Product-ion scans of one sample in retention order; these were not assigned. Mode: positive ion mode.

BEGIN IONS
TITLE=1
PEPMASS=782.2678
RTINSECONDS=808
357.118 100
356.119 57
301.104 55
358.116 54
300.102 43
223.089 37
361.074 35
373.154 35
359.124 34
299.106 33
360.072 33
430.153 32
285.042 25
302.101 25
355.116 25
431.133 24
363.072 23
225.074 22
748.651 21
169.083 19
124.102 18
97.082 18
281.083 16
194.109 15
309.231 15
301.256 15
303.099 15
103.089 15
251.066 15
303.062 15
467.338 15
436.232 15
779.622 15
163.138 15
222.086 14
416.086 14
END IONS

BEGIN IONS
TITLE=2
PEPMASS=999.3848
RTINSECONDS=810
355.120 100
299.105 45
371.154 45
359.083 37
356.121 32
429.155 32
357.119 28
223.097 19
430.157 16
372.154 16
445.192 16
225.074 15
446.189 14
360.084 12
361.085 11
301.099 10
432.148 10
373.137 9
300.106 9
167.077 8
285.053 8
447.181 8
303.073 8
169.059 8
373.168 8
374.142 7
341.071 7
239.132 6
375.143 6
431.156 6
304.066 5
448.166 5
358.112 5
226.072 5
521.210 5
504.185 5
END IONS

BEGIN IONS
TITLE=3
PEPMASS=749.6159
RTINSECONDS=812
747.457 100
184.096 65
747.663 61
217.121 49
275.197 47
197.110 46
685.539 45
705.586 43
250.057 43
542.169 42
397.283 41
546.277 40
128.090 39
343.264 39
401.120 39
296.238 38
377.253 38
174.079 37
560.486 37
419.042 37
670.674 36
281.131 35
223.052 35
162.077 34
327.212 34
659.333 34
678.202 34
274.809 33
316.020 33
587.505 33
662.514 33
371.234 32
688.586 32
570.265 32
351.197 31
393.366 31
END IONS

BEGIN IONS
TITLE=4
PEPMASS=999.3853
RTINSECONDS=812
355.123 100
371.157 43
356.123 39
429.148 39
299.105 33
359.081 33
372.153 21
357.118 14
223.095 14
373.146 13
360.082 13
445.182 13
285.050 13
430.146 13
447.185 11
297.123 11
301.101 10
415.105 10
431.147 9
503.182 8
341.070 7
281.087 6
375.131 6
374.127 6
239.127 6
446.183 6
521.228 6
298.127 5
286.046 5
300.104 5
374.155 5
225.072 5
342.065 5
226.077 4
432.144 4
314.153 3
END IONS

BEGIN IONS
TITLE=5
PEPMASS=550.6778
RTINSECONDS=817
113.115 100
412.050 97
196.194 88
204.073 84
351.778 83
378.238 80
437.179 79
182.125 77
207.090 77
289.124 76
122.948 75
209.100 74
324.207 74
317.251 73
131.030 71
237.147 69
306.133 69
146.973 67
532.425 67
169.115 65
235.274 64
181.998 63
392.305 63
300.041 62
355.132 62
276.101 61
288.165 61
351.277 60
334.172 59
417.131 59
492.355 59
332.173 58
375.245 57
438.183 57
235.066 56
361.198 56
END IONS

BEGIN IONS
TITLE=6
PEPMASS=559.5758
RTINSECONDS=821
273.216 100
274.215 48
299.236 28
500.453 26
173.107 25
516.234 21
499.447 21
234.198 19
279.153 19
195.166 18
235.069 17
169.123 16
193.036 16
351.105 16
467.192 15
209.105 15
121.116 14
357.178 14
417.143 13
544.553 13
168.118 13
239.160 13
241.105 13
356.211 13
509.292 13
422.383 12
182.224 12
451.406 12
328.767 12
255.146 12
333.187 12
399.334 12
457.318 12
245.138 12
298.999 12
400.280 11
END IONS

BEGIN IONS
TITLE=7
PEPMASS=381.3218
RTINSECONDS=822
291.211 100
336.274 85
234.143 60
225.194 27
180.128 26
126.108 24
292.214 19
112.092 17
279.205 16
265.191 16
379.315 13
293.230 12
178.106 11
321.128 11
321.195 11
280.216 11
100.122 11
322.255 10
135.137 9
250.179 9
125.104 8
208.167 8
263.175 8
182.145 8
201.104 8
175.063 8
213.124 8
234.097 8
193.154 7
281.176 7
176.066 7
363.126 7
243.126 7
235.150 7
179.134 7
254.181 7
END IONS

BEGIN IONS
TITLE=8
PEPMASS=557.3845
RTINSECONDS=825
273.217 100
499.445 24
274.222 11
500.443 9
271.205 8
272.203 5
396.147 3
554.634 2
245.262 2
241.966 2
374.224 2
217.140 2
225.045 2
314.254 2
195.126 2
272.765 2
155.084 2
275.215 2
553.418 2
291.249 2
451.285 2
191.062 2
210.119 2
269.007 2
365.124 2
445.348 2
295.038 2
429.351 2
440.215 2
235.170 2
248.817 2
343.062 2
361.071 2
312.118 2
175.157 2
197.114 2
END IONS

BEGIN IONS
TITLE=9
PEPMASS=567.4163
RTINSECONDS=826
273.219 100
499.440 30
274.220 20
271.202 15
310.351 13
500.445 12
282.318 9
209.112 8
291.244 7
299.346 7
250.019 4
309.211 4
175.056 4
221.181 4
393.288 4
522.380 4
318.233 4
195.125 4
365.294 4
284.319 3
335.225 3
267.127 3
273.142 3
191.022 3
275.228 3
241.148 3
265.149 3
433.301 3
273.176 3
281.175 3
327.244 3
498.315 3
322.971 3
263.228 3
306.187 3
341.233 3
END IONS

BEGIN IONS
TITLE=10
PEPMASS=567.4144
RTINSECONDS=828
273.219 100
499.448 17
274.220 16
500.447 13
271.201 5
282.313 5
351.221 4
310.354 4
312.227 3
125.033 3
181.110 3
101.107 3
281.337 3
261.134 2
293.174 2
149.004 2
123.094 2
521.404 2
296.192 2
179.143 2
365.224 2
191.028 2
291.236 2
469.402 2
267.130 2
532.221 2
279.273 2
294.238 2
491.531 2
521.262 2
349.179 2
511.220 2
207.131 2
407.175 2
251.150 2
474.410 2
END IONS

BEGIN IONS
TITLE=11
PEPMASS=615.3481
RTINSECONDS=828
499.444 100
273.218 94
559.587 23
500.449 19
271.199 17
501.438 15
274.224 14
615.349 12
613.572 12
97.116 12
613.644 11
613.437 10
172.152 9
212.174 8
139.129 8
333.183 7
375.977 7
337.149 7
197.008 6
327.198 6
423.301 6
498.224 6
336.257 6
312.146 6
357.238 6
388.133 6
414.257 6
273.135 6
295.194 6
467.101 6
402.413 5
404.407 5
353.174 5
END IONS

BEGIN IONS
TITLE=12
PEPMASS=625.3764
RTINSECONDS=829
622.114 100
273.216 95
499.445 33
623.125 20
540.086 18
274.221 15
500.439 10
456.049 9
625.383 9
457.070 8
478.049 8
205.000 7
185.978 6
321.192 6
603.490 6
458.043 6
541.106 6
479.058 5
352.009 5
323.191 5
381.348 5
245.137 5
557.386 5
217.135 5
451.441 5
505.068 5
622.423 5
195.131 5
314.230 5
259.203 5
148.030 5
496.045 4
501.454 4
216.128 4
174.089 4
207.122 4
END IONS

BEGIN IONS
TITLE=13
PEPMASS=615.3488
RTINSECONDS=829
273.217 100
499.442 98
274.219 23
158.040 13
271.200 12
500.441 12
102.091 11
613.325 9
302.101 9
177.137 8
180.072 8
296.183 8
473.179 7
584.015 7
383.204 7
557.435 7
391.146 7
554.587 7
187.057 7
499.515 7
199.201 7
121.116 6
320.132 6
554.485 6
561.601 6
612.978 6
559.561 6
550.517 6
613.444 6
250.146 6
338.063 6
425.300 6
557.607 6
363.243 6
411.265 6
359.356 6
END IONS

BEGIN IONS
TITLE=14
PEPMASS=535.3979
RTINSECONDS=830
273.217 100
499.447 24
271.202 16
274.226 11
282.314 8
500.438 6
533.396 6
283.315 4
336.293 4
445.297 3
532.433 3
263.129 3
291.236 3
275.226 3
411.298 3
310.221 3
208.985 3
367.206 3
292.211 2
421.347 2
533.562 2
421.298 2
476.375 2
334.119 2
446.239 2
469.275 2
475.359 2
259.177 2
337.164 2
END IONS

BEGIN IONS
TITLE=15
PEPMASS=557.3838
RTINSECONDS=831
273.217 100
499.443 29
274.221 21
271.202 10
500.443 8
291.238 4
272.209 3
555.514 2
314.280 2
249.140 2
259.096 2
499.578 2
123.054 1
315.244 1
153.149 1
165.015 1
193.109 1
333.161 1
451.269 1
270.172 1
209.108 1
259.167 1
499.358 1
432.319 1
141.113 1
405.228 1
302.097 1
179.128 1
337.212 1
161.081 1
275.230 1
372.839 1
189.155 1
304.100 1
365.233 1
373.354 1
END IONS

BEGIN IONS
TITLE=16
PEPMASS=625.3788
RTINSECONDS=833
273.217 100
622.113 69
499.441 43
500.448 20
540.077 17
623.124 14
271.201 10
559.589 7
558.076 6
274.228 5
191.050 5
175.057 5
578.694 5
406.198 4
289.224 4
105.080 4
265.989 4
202.109 4
158.994 4
291.238 4
292.251 4
393.247 4
96.008 4
106.000 4
291.964 4
336.096 4
309.176 4
314.077 4
622.389 4
237.018 4
477.040 4
185.082 4
195.119 4
541.078 4
300.026 3
478.294 3
END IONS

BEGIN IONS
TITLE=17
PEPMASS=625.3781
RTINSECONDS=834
273.217 100
622.111 84
499.439 51
623.118 26
540.086 15
500.441 14
414.036 9
558.077 8
274.237 7
169.067 6
458.057 6
172.059 6
623.470 6
265.149 5
341.161 5
285.182 5
318.118 5
511.238 5
289.217 5
248.033 5
329.992 5
125.035 4
420.034 4
479.071 4
622.469 4
281.129 4
168.024 4
427.195 4
135.133 4
176.068 4
207.004 4
327.099 4
226.984 4
301.167 4
332.004 4
380.128 4
END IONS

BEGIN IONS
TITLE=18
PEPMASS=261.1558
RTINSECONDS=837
133.005 100
203.167 74
164.108 69
161.116 68
158.023 61
139.995 50
205.157 46
259.163 45
136.129 41
206.140 39
177.121 38
103.019 37
245.195 37
201.125 37
202.181 37
148.111 35
145.092 35
END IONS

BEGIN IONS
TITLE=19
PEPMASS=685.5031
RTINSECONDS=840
216.952 100
218.947 82
226.979 79
273.219 75
251.065 56
499.441 55
193.115 35
591.381 34
395.169 32
301.017 31
196.100 30
557.147 30
433.257 28
306.026 27
639.448 27
422.955 27
500.434 27
529.527 26
406.242 26
189.086 25
433.308 25
410.064 25
682.647 24
423.187 24
624.214 24
161.040 23
259.141 23
454.157 23
256.862 22
527.509 22
131.030 22
167.076 22
369.019 22
313.084 22
344.907 22
224.012 21
END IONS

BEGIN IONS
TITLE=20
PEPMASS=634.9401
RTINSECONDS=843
226.981 100
499.437 14
158.984 12
273.216 10
430.978 9
362.976 7
216.955 7
274.219 6
227.982 5
632.636 5
225.125 5
311.046 5
565.305 5
431.035 5
500.443 5
294.981 4
379.231 4
261.233 4
631.470 4
429.043 4
632.847 4
312.080 4
565.553 4
325.098 4
394.961 4
261.160 4
229.033 4
252.066 4
301.009 4
369.043 4
133.006 4
403.241 4
251.063 3
432.985 3
297.078 3
163.048 3
END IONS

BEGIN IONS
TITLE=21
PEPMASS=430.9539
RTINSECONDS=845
158.983 100
226.980 80
291.210 11
175.065 10
105.006 8
429.346 7
194.016 7
302.116 6
288.120 6
201.023 6
131.027 6
137.087 6
429.303 6
295.087 6
317.169 6
171.141 5
428.337 5
246.089 5
176.091 5
246.991 5
221.204 5
133.003 5
160.998 5
428.390 5
346.102 5
388.222 5
END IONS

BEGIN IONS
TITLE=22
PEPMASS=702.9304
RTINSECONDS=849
226.982 100
158.985 19
362.975 15
430.970 7
294.977 7
364.974 2
162.073 2
670.018 2
363.979 2
228.992 2
498.970 1
201.925 1
END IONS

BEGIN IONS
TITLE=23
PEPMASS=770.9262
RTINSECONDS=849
226.981 100
362.977 23
430.968 16
158.984 14
294.978 6
227.985 4
363.975 3
498.969 3
767.652 2
566.964 2
432.980 2
218.951 1
228.981 1
436.008 1
249.071 1
431.979 1
436.910 1
353.205 1
634.961 1
273.223 1
END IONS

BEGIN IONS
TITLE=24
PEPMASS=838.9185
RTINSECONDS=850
226.982 100
362.976 44
430.972 34
294.978 16
498.968 6
158.984 6
566.969 6
431.977 4
363.979 4
227.984 3
228.988 3
634.965 3
432.976 2
702.962 2
216.946 2
364.983 2
420.935 2
251.059 2
377.289 2
203.172 1
218.948 1
499.980 1
567.989 1
149.978 1
217.105 1
410.906 1
457.161 1
777.617 1
273.223 1
285.133 1
635.953 1
818.261 1
502.999 1
237.027 1
381.189 1
527.033 1
END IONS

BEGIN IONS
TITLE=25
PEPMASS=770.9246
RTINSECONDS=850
226.982 100
362.974 26
430.973 13
158.985 10
294.976 4
227.985 3
566.974 2
363.978 2
498.982 2
702.953 1
END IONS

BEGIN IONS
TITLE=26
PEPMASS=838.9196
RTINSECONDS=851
226.981 100
362.973 43
430.970 33
294.978 12
158.985 12
498.967 9
566.968 8
363.980 3
431.984 3
702.969 3
634.964 3
227.987 2
432.989 2
364.983 2
228.990 1
218.944 1
200.981 1
513.281 1
216.952 1
297.029 1
429.031 1
227.031 1
END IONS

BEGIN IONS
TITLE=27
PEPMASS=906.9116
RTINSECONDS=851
226.981 100
430.971 47
362.974 45
158.987 13
498.964 12
566.969 10
294.976 10
634.960 4
227.982 4
364.984 3
499.961 2
702.963 2
770.951 2
251.066 2
703.956 2
838.944 1
636.971 1
110.086 1
420.951 1
243.183 1
364.047 1
303.033 1
872.676 1
474.462 1
528.074 1
432.970 1
571.108 1
177.133 1
796.296 1
873.181 1
508.301 1
420.929 1
END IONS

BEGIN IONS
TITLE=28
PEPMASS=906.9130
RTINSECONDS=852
226.981 100
430.970 56
362.975 51
498.967 18
294.979 13
158.985 9
566.968 8
634.955 5
702.958 5
363.978 4
227.987 4
431.973 2
838.954 2
499.966 2
432.983 2
770.936 1
228.990 1
364.971 1
END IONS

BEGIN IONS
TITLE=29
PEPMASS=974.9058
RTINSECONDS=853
226.980 100
430.971 72
362.974 66
566.966 25
498.966 23
294.976 20
634.962 14
702.947 9
431.978 7
158.981 7
242.963 4
770.950 3
432.980 2
363.974 2
499.973 2
228.986 2
364.983 2
446.942 2
434.993 2
497.027 2
295.972 2
635.968 2
567.965 1
216.946 1
227.029 1
279.128 1
227.987 1
284.949 1
876.103 1
759.127 1
793.277 1
838.939 1
368.918 1
434.940 1
499.048 1
363.041 1
END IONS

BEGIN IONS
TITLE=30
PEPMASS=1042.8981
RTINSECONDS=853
430.969 100
226.981 83
362.974 66
498.969 34
566.961 32
634.958 22
702.956 19
770.955 15
158.988 11
294.978 9
431.977 7
838.945 6
227.982 6
703.970 5
635.960 4
567.972 4
363.977 4
432.967 3
499.967 3
364.976 3
242.959 2
244.981 2
568.973 2
431.054 2
228.988 2
232.950 2
298.080 2
500.982 2
762.925 2
636.948 2
907.042 2
292.968 1
295.975 1
123.057 1
632.033 1
906.954 1
END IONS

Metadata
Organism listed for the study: Colostethus panamansis
Acquired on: maXis
Setting: ventral skin
Extract: ethyl acetate
Medium: R2A broth
Study: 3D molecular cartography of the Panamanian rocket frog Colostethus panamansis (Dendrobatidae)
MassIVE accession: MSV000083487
